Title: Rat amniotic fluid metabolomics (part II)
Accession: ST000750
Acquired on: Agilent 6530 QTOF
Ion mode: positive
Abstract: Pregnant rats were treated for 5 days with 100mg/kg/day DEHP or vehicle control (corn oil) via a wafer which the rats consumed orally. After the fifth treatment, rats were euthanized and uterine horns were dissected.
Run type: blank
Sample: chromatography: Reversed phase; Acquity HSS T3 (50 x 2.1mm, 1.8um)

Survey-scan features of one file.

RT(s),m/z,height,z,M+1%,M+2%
1338,104.107,2.1e4,-,-,-
1338,504.313,1.6e4,-,-,-
1338,393.750,9.9e3,2,47,-
1338,512.354,9.2e3,-,-,-
1338,301.642,8.5e3,2,33,-
1338,565.329,8.4e3,2,46,-
1338,551.317,7.9e3,-,-,-
1338,598.267,5.9e3,1,42,52
1338,356.525,5.6e3,3,64,-
1338,565.825,5.2e3,-,-,-
1338,271.634,4.7e3,-,-,-
1338,630.309,4.5e3,-,-,-
1338,502.320,4.2e3,-,-,-
1338,302.639,3.7e3,-,-,-
1339,434.771,2.4e4,2,57,-
1339,508.337,9.3e3,-,-,-
1339,341.266,8.9e3,-,-,-
1339,509.337,5.3e3,-,-,-
1339,982.665,5.0e3,1,61,-
1339,459.778,4.9e3,-,-,-
1339,508.824,4.8e3,-,-,-
1339,984.679,4.2e3,1,68,-
1339,273.648,3.8e3,-,-,-
1339,505.336,1.8e4,-,-,-
1339,285.221,1.1e4,-,-,-
1339,648.384,9.6e3,-,-,-
1339,399.306,8.4e3,1,31,-
1339,530.321,7.3e3,-,-,-
1339,355.280,6.8e3,-,-,-
1339,309.624,6.6e3,-,-,-
1339,595.370,5.7e3,-,-,-
1339,586.309,5.1e3,1,41,-
1339,500.826,5.0e3,-,-,-
1339,447.781,4.2e3,-,-,-
1339,450.782,4.2e3,-,-,-
1339,223.166,4.1e3,-,-,-
1339,299.257,4.0e3,-,-,-
1339,267.210,4.0e3,-,-,-
1339,198.615,3.9e3,-,-,-
1340,385.291,2.0e4,1,26,-
1340,99.969,1.8e4,-,-,-
1340,510.353,1.2e4,1,46,-
1340,321.240,9.4e3,-,-,-
1340,389.267,9.2e3,-,-,-
1340,376.318,8.8e3,-,-,-
1340,399.308,8.2e3,1,31,-
1340,443.332,6.5e3,-,-,-
1340,575.384,6.3e3,1,57,-
1340,387.255,6.2e3,-,-,-
1340,279.645,5.8e3,-,-,-
1340,501.324,5.1e3,-,-,-
1340,351.252,5.0e3,-,-,-
1340,499.818,4.9e3,-,-,-
1340,487.342,2.8e4,1,33,-
1340,429.316,2.6e4,1,26,-
1340,489.353,2.0e4,1,30,17
1340,167.013,1.9e4,-,-,-
1340,304.655,1.8e4,2,35,-
1340,507.360,1.5e4,-,-,-
1340,140.994,1.4e4,-,-,-
1340,309.238,1.1e4,1,23,-
1340,116.986,1.0e4,-,-,-
1340,305.245,1.0e4,-,-,-
1340,531.359,9.5e3,-,-,-
1340,141.960,9.4e3,-,-,-
1340,485.326,7.1e3,-,-,-
1340,449.354,7.1e3,-,-,-
1340,374.300,6.5e3,-,-,-
1340,513.349,6.4e3,-,-,-
1340,142.991,6.3e3,-,-,-
1340,335.255,6.1e3,-,-,-
1340,129.979,6.0e3,-,-,-
1340,479.359,5.9e3,-,-,-
1340,413.266,5.5e3,-,-,-
1340,463.329,5.5e3,-,-,-
1340,559.389,5.3e3,-,-,-
1340,431.291,5.0e3,-,-,-
1340,461.320,4.5e3,-,-,-
1340,158.012,4.4e3,-,-,-
1340,433.297,4.2e3,-,-,-
1340,459.315,4.1e3,-,-,-
1340,110.009,3.5e3,-,-,-
1341,327.232,1.8e4,-,-,-
1341,365.264,5.0e3,-,-,-
1341,514.346,4.5e3,-,-,-
1341,566.326,4.1e3,1,55,-
1341,473.345,1.8e4,1,27,-
1341,539.310,8.5e3,2,44,-
1341,537.311,7.9e3,2,63,-
1341,272.665,7.6e3,-,-,-
1341,512.827,6.1e3,-,-,-
1341,322.632,6.0e3,-,-,-
1341,443.768,5.1e3,-,-,-
1341,406.757,3.8e3,-,-,-
1341,529.820,3.7e3,-,-,-
1342,606.309,2.6e4,-,-,-
1342,788.994,1.8e4,1,49,-
1342,517.371,1.3e4,-,-,-
1342,282.159,5.8e3,-,-,-
1342,624.282,3.8e3,-,-,-
1342,552.318,2.3e4,2,62,-
1342,547.651,8.0e3,3,92,-
1342,533.833,4.9e3,-,-,-
1342,291.641,4.8e3,-,-,-
1342,240.101,4.7e3,-,-,-
1343,625.454,1.9e4,1,38,12
1343,810.987,1.8e4,2,78,-
1343,805.007,1.7e4,2,83,-
1343,561.391,1.3e4,-,-,-
1343,548.818,6.7e3,-,-,-
1343,835.995,6.6e3,2,96,-
1343,561.309,6.3e3,2,40,-
1343,549.819,6.0e3,-,-,-
1343,809.487,3.8e3,2,157,-
1343,780.978,2.0e4,2,89,-
1343,605.424,1.1e4,-,-,-
1343,617.277,5.1e3,-,-,-
1343,782.496,4.3e3,-,-,-
1344,290.640,2.3e4,2,37,-
1344,502.293,2.2e4,-,-,-
1344,288.642,1.2e4,2,37,-
1344,607.313,9.7e3,1,31,-
1344,521.320,9.3e3,-,-,-
1344,649.447,8.3e3,1,39,-
1344,373.870,7.5e3,-,-,-
1344,503.305,7.4e3,-,-,-
1344,260.136,6.4e3,-,-,-
1344,693.473,6.4e3,-,-,-
1344,791.981,4.8e3,2,90,-
1344,583.304,4.7e3,-,-,-
1344,381.242,4.2e3,-,-,-
1344,560.311,1.2e4,-,-,-
1344,288.143,6.5e3,-,-,-
1344,737.496,5.0e3,-,-,-
1344,453.797,3.6e3,-,-,-
1345,795.998,1.3e4,2,94,-
1345,280.263,5.6e3,-,-,-
1345,429.780,4.5e3,-,-,-
1345,446.789,4.5e3,-,-,-
1345,554.323,3.6e3,-,-,-
1345,546.815,3.6e3,-,-,-
1345,512.359,1.0e4,-,-,-
1345,416.773,9.1e3,2,60,-
1345,476.799,7.0e3,-,-,-
1345,570.332,5.9e3,-,-,-
1345,806.487,5.7e3,1,55,61
1345,666.421,4.6e3,1,52,-
1345,554.328,3.9e3,-,-,-
1345,794.500,3.8e3,2,64,-
1346,788.508,2.4e4,-,-,-
1346,394.759,2.2e4,2,51,-
1346,413.732,1.2e4,-,-,-
1346,790.502,5.7e3,1,64,-
1346,612.325,5.6e3,-,-,-
1346,414.244,5.2e3,-,-,-
1346,774.991,4.5e3,2,99,-
1346,795.505,3.7e3,-,-,-
1346,302.244,3.6e3,-,-,-
1346,326.165,2.0e4,-,-,-
1346,313.170,1.6e4,1,19,-
1346,268.162,1.6e4,-,-,-
1346,154.598,1.3e4,-,-,-
1346,517.358,8.5e3,-,-,-
1346,514.832,8.3e3,-,-,-
1346,746.496,7.7e3,-,-,-
1346,328.160,7.6e3,-,-,-
1346,469.318,7.4e3,-,-,-
1346,365.193,6.7e3,-,-,-
1346,674.415,6.0e3,-,-,-
1346,431.274,5.9e3,-,-,-
1346,273.179,5.8e3,-,-,-
1346,371.188,5.8e3,-,-,-
1346,521.830,5.2e3,-,-,-
1346,324.162,5.1e3,-,-,-
1346,319.227,5.1e3,-,-,-
1346,759.978,4.2e3,2,103,-
1346,645.423,3.9e3,-,-,-
1346,768.485,3.6e3,2,57,-
1347,373.753,1.7e4,-,-,-
1347,473.330,1.3e4,-,-,-
1347,499.812,9.1e3,2,48,-
1347,566.335,8.2e3,2,66,-
1347,564.304,7.4e3,-,-,-
1347,299.190,5.2e3,-,-,-
1347,175.112,5.0e3,-,-,-
1347,262.169,4.9e3,-,-,-
1347,509.833,4.3e3,-,-,-
1347,659.385,3.6e3,-,-,-
1347,561.408,2.0e4,1,37,20
1347,465.354,1.9e4,1,30,-
1347,305.662,1.9e4,2,36,-
1347,238.627,1.7e4,-,-,-
1347,388.758,9.4e3,2,61,-
1347,353.231,9.4e3,-,-,-
1347,457.792,7.3e3,-,-,-
1347,425.358,5.7e3,-,-,-
1347,437.315,5.6e3,-,-,-
1347,776.506,5.6e3,1,46,44
1347,486.326,4.1e3,-,-,-
1347,457.319,3.7e3,-,-,-
1347,285.140,3.7e3,-,-,-
1348,197.120,1.6e4,-,-,-
1348,530.330,1.4e4,-,-,-
1348,514.333,1.3e4,-,-,-
1348,460.290,1.0e4,-,-,-
1348,401.269,9.7e3,1,33,-
1348,355.281,9.1e3,-,-,-
1348,284.640,6.0e3,-,-,-
1348,295.227,4.2e3,-,-,-
1348,728.447,4.0e3,1,59,-
1348,478.313,3.5e3,-,-,-
1348,508.830,3.5e3,-,-,-
1348,529.334,2.6e4,-,-,-
1348,283.642,9.1e3,-,-,-
1348,451.791,8.9e3,-,-,-
1348,304.156,6.3e3,-,-,-
1348,359.251,4.3e3,-,-,-
1349,512.463,2.3e4,1,37,-
1349,256.263,2.0e4,1,17,-
1349,459.315,1.1e4,-,-,-
1349,426.271,1.0e4,-,-,-
1349,431.771,8.4e3,2,77,-
1349,398.760,6.4e3,-,-,-
1349,470.801,4.8e3,-,-,-
1349,451.347,4.2e3,-,-,-
1349,584.299,3.6e3,-,-,-
1349,515.359,2.3e4,-,-,-
1349,531.363,1.9e4,-,-,-
1349,311.304,1.9e4,-,-,-
1349,419.767,1.7e4,2,53,-
1349,359.154,1.1e4,-,-,-
1349,393.298,1.1e4,-,-,-
1349,278.245,7.7e3,-,-,-
1349,171.095,7.3e3,-,-,-
1349,413.274,6.4e3,-,-,-
1349,826.524,5.9e3,1,55,-
1349,399.295,5.6e3,-,-,-
1349,347.200,5.3e3,-,-,-
1349,361.154,4.6e3,-,-,-
1349,474.331,4.3e3,-,-,-
1349,360.171,4.0e3,-,-,-
1349,500.327,3.7e3,-,-,-
1349,838.523,3.6e3,-,-,-
1349,571.851,3.6e3,-,-,-
1350,534.363,1.7e4,-,-,-
1350,411.770,1.6e4,2,45,-
1350,619.407,1.6e4,1,50,-
1350,323.202,1.4e4,-,-,-
1350,515.837,8.9e3,1,47,-
1350,477.344,8.4e3,-,-,-
1350,406.760,7.6e3,1,31,-
1350,301.207,7.1e3,-,-,-
1350,690.431,7.0e3,1,63,29
1350,636.424,6.2e3,1,46,-
1350,645.436,4.8e3,-,-,-
1350,494.355,4.5e3,-,-,-
1350,444.781,4.0e3,-,-,-
1350,432.774,1.1e4,-,-,-
1350,798.528,1.1e4,1,38,-
1350,433.285,9.2e3,1,25,-
1350,440.315,9.1e3,-,-,-
1350,501.832,9.0e3,1,37,-
1350,492.367,9.0e3,-,-,-
1350,333.155,8.5e3,-,-,-
1350,525.343,7.1e3,-,-,-
1350,179.607,6.7e3,-,-,-
1350,534.838,6.4e3,-,-,-
1350,566.323,6.1e3,-,-,-
1350,457.305,5.6e3,-,-,-
1350,283.262,4.9e3,-,-,-
1350,567.341,4.9e3,-,-,-
1350,349.270,4.6e3,-,-,-
1350,617.400,4.5e3,-,-,-
1350,150.088,4.4e3,-,-,-
1350,647.438,4.1e3,-,-,-
1350,290.158,3.9e3,-,-,-
1350,494.838,3.8e3,-,-,-
1350,658.412,3.7e3,-,-,-
1350,557.853,3.5e3,-,-,-
1351,354.410,1.2e4,-,-,-
1351,435.311,1.1e4,1,31,-
1351,269.645,6.6e3,-,-,-
1351,556.365,5.1e3,-,-,-
1351,579.397,4.6e3,-,-,-
1351,325.226,4.1e3,-,-,-
1351,493.836,4.0e3,-,-,-
1351,557.376,2.2e4,-,-,-
1351,305.245,1.6e4,1,23,21
1351,479.346,9.0e3,-,-,-
1351,688.419,8.4e3,1,43,-
1351,666.433,8.3e3,1,49,-
1351,223.168,7.1e3,-,-,-
1351,519.847,5.1e3,-,-,-
1351,367.211,4.6e3,-,-,-
1351,308.194,4.5e3,-,-,-
1351,267.168,4.4e3,-,-,-
1351,302.648,4.4e3,-,-,-
1351,615.449,4.4e3,-,-,-
1351,576.381,3.7e3,-,-,-
1352,467.369,1.3e4,1,38,-
1352,577.394,8.3e3,-,-,-
1352,449.338,6.0e3,-,-,-
1352,273.676,5.5e3,-,-,-
1352,447.334,4.6e3,-,-,-
1352,174.958,4.6e3,-,-,-
1352,213.639,4.1e3,-,-,-
1352,427.278,3.6e3,-,-,-
1352,528.345,1.8e4,-,-,-
1352,272.659,8.9e3,2,42,-
1353,464.318,2.2e4,-,-,-
1353,420.774,2.0e4,-,-,-
1353,441.302,1.1e4,1,27,-
1353,486.311,7.6e3,-,-,-
1353,355.280,7.1e3,-,-,-
1353,359.256,7.0e3,-,-,-
1353,514.843,6.5e3,-,-,-
1353,331.226,6.4e3,-,-,-
1353,251.635,6.3e3,-,-,-
1353,938.639,5.9e3,-,-,-
1353,477.809,5.5e3,-,-,-
1353,540.856,5.2e3,-,-,-
1353,515.847,4.9e3,-,-,-
1353,419.314,4.3e3,-,-,-
1353,297.272,3.8e3,-,-,-
1353,805.022,1.4e4,2,85,-
1353,608.325,1.2e4,-,-,-
1353,417.298,1.0e4,1,35,-
1353,290.650,7.6e3,-,-,-
1353,522.834,6.8e3,-,-,-
1353,513.831,6.8e3,-,-,-
1353,549.860,6.4e3,1,55,-
1353,240.101,5.6e3,-,-,-
1353,536.854,5.6e3,-,-,-
1353,387.764,5.0e3,-,-,-
1353,822.544,4.8e3,1,59,-
1353,490.817,4.3e3,-,-,-
1353,998.691,4.1e3,-,-,-
1353,523.842,4.1e3,-,-,-
1353,289.650,3.7e3,-,-,-
1354,311.156,2.5e4,-,-,-
1354,816.540,2.5e4,1,50,18
1354,475.342,2.3e4,1,31,-
1354,443.329,2.1e4,1,27,-
1354,555.362,1.3e4,-,-,-
1354,399.308,1.2e4,-,-,-
1354,554.857,1.1e4,-,-,-
1354,167.607,9.5e3,-,-,-
1354,313.150,9.5e3,-,-,-
1354,255.231,8.4e3,-,-,-
1354,681.444,6.8e3,2,75,-
1354,610.575,6.3e3,1,49,-
1354,350.178,6.1e3,-,-,-
1354,507.836,4.7e3,-,-,-
1354,356.177,4.6e3,-,-,-
1354,834.516,4.6e3,-,-,-
1354,287.665,4.1e3,-,-,-
1354,237.220,3.8e3,-,-,-
1354,339.187,1.4e4,-,-,-
1354,299.197,8.5e3,-,-,-
1354,340.182,6.5e3,-,-,-
1354,283.660,5.2e3,-,-,-
1354,528.849,4.4e3,-,-,-
1354,336.255,4.3e3,-,-,-
1354,297.177,3.7e3,-,-,-
1354,318.223,3.6e3,-,-,-
1355,672.422,1.5e4,1,51,21
1355,636.592,1.4e4,1,43,-
1355,488.346,1.3e4,-,-,-
1355,360.711,1.2e4,2,46,-
1355,494.364,1.0e4,1,53,-
1355,535.849,9.7e3,-,-,-
1355,577.401,8.4e3,-,-,-
1355,465.340,7.2e3,-,-,-
1355,521.366,6.4e3,-,-,-
1355,522.597,6.0e3,-,-,-
1355,57.070,5.1e3,-,-,-
1355,344.697,5.0e3,-,-,-
1355,427.285,4.6e3,-,-,-
1355,266.665,3.7e3,-,-,-
1355,517.382,1.6e4,-,-,-
1355,619.440,1.4e4,-,-,-
1355,400.779,1.2e4,-,-,-
1355,537.392,1.2e4,-,-,-
1355,663.463,1.1e4,-,-,-
1355,527.358,9.4e3,-,-,-
1355,413.305,8.9e3,-,-,-
1355,707.488,8.8e3,-,-,-
1355,481.351,8.8e3,-,-,-
1355,800.544,6.1e3,-,-,-
1355,620.434,5.6e3,-,-,-
1355,579.406,5.3e3,-,-,-
1355,635.472,5.1e3,-,-,-
1355,446.803,4.6e3,-,-,-
1355,593.376,4.1e3,-,-,-
1355,585.396,3.8e3,-,-,-
1355,682.417,3.7e3,1,60,-
1355,309.217,3.6e3,-,-,-
1356,322.209,1.1e4,-,-,-
1356,633.467,1.1e4,-,-,-
1356,321.241,9.2e3,-,-,-
